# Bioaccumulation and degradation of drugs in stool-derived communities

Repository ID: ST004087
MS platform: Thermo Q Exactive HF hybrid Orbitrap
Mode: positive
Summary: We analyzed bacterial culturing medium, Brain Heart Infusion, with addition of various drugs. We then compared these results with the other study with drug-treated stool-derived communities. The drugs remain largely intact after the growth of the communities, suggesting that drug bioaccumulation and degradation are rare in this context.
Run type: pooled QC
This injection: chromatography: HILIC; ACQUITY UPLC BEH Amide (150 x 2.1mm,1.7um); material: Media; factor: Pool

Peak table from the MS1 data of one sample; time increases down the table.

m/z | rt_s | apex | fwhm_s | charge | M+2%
386.0646 | 61 | 9.3e5 | 5 | - | -
250.9672 | 61 | 8.3e5 | 5 | - | -
217.1183 | 61 | 8.3e5 | 6 | - | -
230.0382 | 61 | 7.1e5 | 7 | - | -
413.1118 | 61 | 6.0e5 | 4 | - | -
223.1077 | 61 | 6.0e5 | 5 | - | -
230.0866 | 61 | 5.0e5 | 5 | - | -
173.0922 | 61 | 4.9e5 | 6 | - | -
253.0111 | 61 | 4.6e5 | 4 | - | -
145.9855 | 61 | 3.6e5 | 21 | - | -
257.1497 | 62 | 2.5e6 | 10 | 1 | -
448.1555 | 62 | 1.8e6 | 4 | 1 | 71
259.1076 | 62 | 1.4e6 | 6 | - | -
216.1425 | 62 | 4.8e5 | 8 | - | -
456.3182 | 62 | 4.5e5 | 7 | - | -
291.1343 | 62 | 4.1e5 | 11 | - | -
452.1229 | 62 | 4.1e5 | 2 | - | -
212.1204 | 62 | 3.6e5 | 7 | - | -
298.1163 | 62 | 7.8e5 | 4 | - | -
198.1319 | 62 | 3.6e5 | 8 | - | -
146.1176 | 62 | 2.2e6 | 4 | - | -
277.1187 | 62 | 2.0e6 | 4 | 1 | -
174.0761 | 62 | 7.6e5 | 6 | - | -
245.1496 | 63 | 2.3e6 | 10 | - | -
449.2371 | 63 | 8.6e5 | 8 | - | -
289.1757 | 63 | 7.8e5 | 10 | - | -
188.0918 | 63 | 6.2e5 | 4 | - | -
205.0973 | 63 | 4.3e5 | 4 | - | -
378.2018 | 63 | 4.0e5 | 9 | - | -
184.0969 | 63 | 1.4e6 | 4 | - | -
128.1071 | 63 | 9.2e5 | 11 | - | -
301.1371 | 63 | 6.1e5 | 6 | - | -
283.1290 | 63 | 5.8e5 | 7 | - | -
243.1128 | 63 | 5.2e5 | 7 | - | -
232.0082 | 63 | 5.1e5 | 6 | - | -
465.1068 | 63 | 4.8e5 | 3 | - | -
139.0503 | 64 | 1.4e6 | 4 | - | -
236.1009 | 64 | 5.2e5 | 6 | - | -
299.1603 | 64 | 4.9e5 | 8 | - | -
197.0380 | 64 | 4.0e5 | 7 | - | -
197.0922 | 64 | 3.1e6 | 8 | - | -
440.2143 | 64 | 1.4e6 | 6 | - | -
345.1659 | 64 | 9.3e5 | 8 | - | -
363.0750 | 64 | 7.8e5 | 6 | - | -
228.0868 | 64 | 7.7e5 | 6 | - | -
494.1338 | 64 | 6.0e5 | 9 | - | -
522.1648 | 64 | 4.3e5 | 4 | - | -
507.1174 | 64 | 1.4e6 | 3 | 1 | -
185.0710 | 64 | 4.3e5 | 7 | - | -
217.1337 | 64 | 4.1e5 | 8 | - | -
310.2287 | 64 | 3.8e5 | 4 | - | -
215.1391 | 65 | 4.7e6 | 9 | - | -
322.0485 | 65 | 3.8e6 | 4 | 1 | 9
241.1182 | 65 | 4.4e5 | 10 | - | -
183.0765 | 65 | 4.1e5 | 4 | - | -
281.1067 | 65 | 4.0e5 | 8 | - | -
289.1548 | 65 | 3.8e5 | 8 | - | -
199.1272 | 65 | 3.8e5 | 7 | - | -
277.0855 | 65 | 3.7e5 | 8 | - | -
230.0939 | 65 | 3.6e5 | 3 | - | -
453.1982 | 65 | 4.2e6 | 3 | 1 | -
186.1237 | 65 | 2.3e6 | 6 | 1 | -
274.1763 | 65 | 6.9e5 | 11 | - | -
359.0361 | 65 | 6.8e5 | 4 | - | -
473.2608 | 65 | 5.5e5 | 12 | - | -
222.0796 | 65 | 5.1e5 | 8 | - | -
281.0222 | 65 | 4.6e5 | 4 | - | -
441.2171 | 65 | 4.4e5 | 5 | - | -
648.3272 | 65 | 4.3e5 | 6 | - | -
541.1053 | 66 | 8.7e5 | 3 | - | -
158.1289 | 66 | 6.3e5 | 7 | - | -
163.1230 | 66 | 3.7e6 | 6 | 1 | -
198.1238 | 66 | 3.6e6 | 7 | - | -
161.0597 | 66 | 2.1e6 | 4 | - | -
356.0363 | 66 | 6.7e5 | 4 | - | -
136.0428 | 66 | 6.0e5 | 6 | - | -
133.5863 | 66 | 5.1e5 | 10 | - | -
230.1401 | 66 | 4.0e5 | 9 | - | -
299.1754 | 66 | 3.9e5 | 3 | - | -
261.0905 | 66 | 3.1e6 | 5 | 1 | -
232.0831 | 66 | 8.3e5 | 8 | - | -
141.0852 | 66 | 5.3e5 | 5 | - | -
509.1333 | 66 | 4.8e5 | 5 | - | -
455.2143 | 66 | 3.8e5 | 2 | - | -
472.1864 | 66 | 3.6e5 | 4 | - | -
230.1540 | 67 | 3.1e6 | 10 | 1 | -
438.1985 | 67 | 2.6e6 | 4 | 1 | -
234.0849 | 67 | 1.9e6 | 6 | - | -
116.1072 | 67 | 7.8e5 | 6 | - | -
344.1637 | 67 | 6.0e5 | 7 | - | -
240.1344 | 67 | 5.2e5 | 8 | - | -
460.1806 | 67 | 4.9e5 | 4 | - | -
230.1373 | 67 | 4.6e5 | 11 | - | -
247.1111 | 67 | 2.7e6 | 10 | 1 | 6
326.1533 | 67 | 4.0e5 | 10 | - | -
374.2287 | 67 | 3.9e5 | 22 | - | -
102.1280 | 68 | 4.6e6 | 2 | - | -
152.0707 | 68 | 1.4e6 | 20 | - | -
324.0641 | 68 | 1.1e6 | 5 | - | -
176.0917 | 68 | 9.7e5 | 5 | - | -
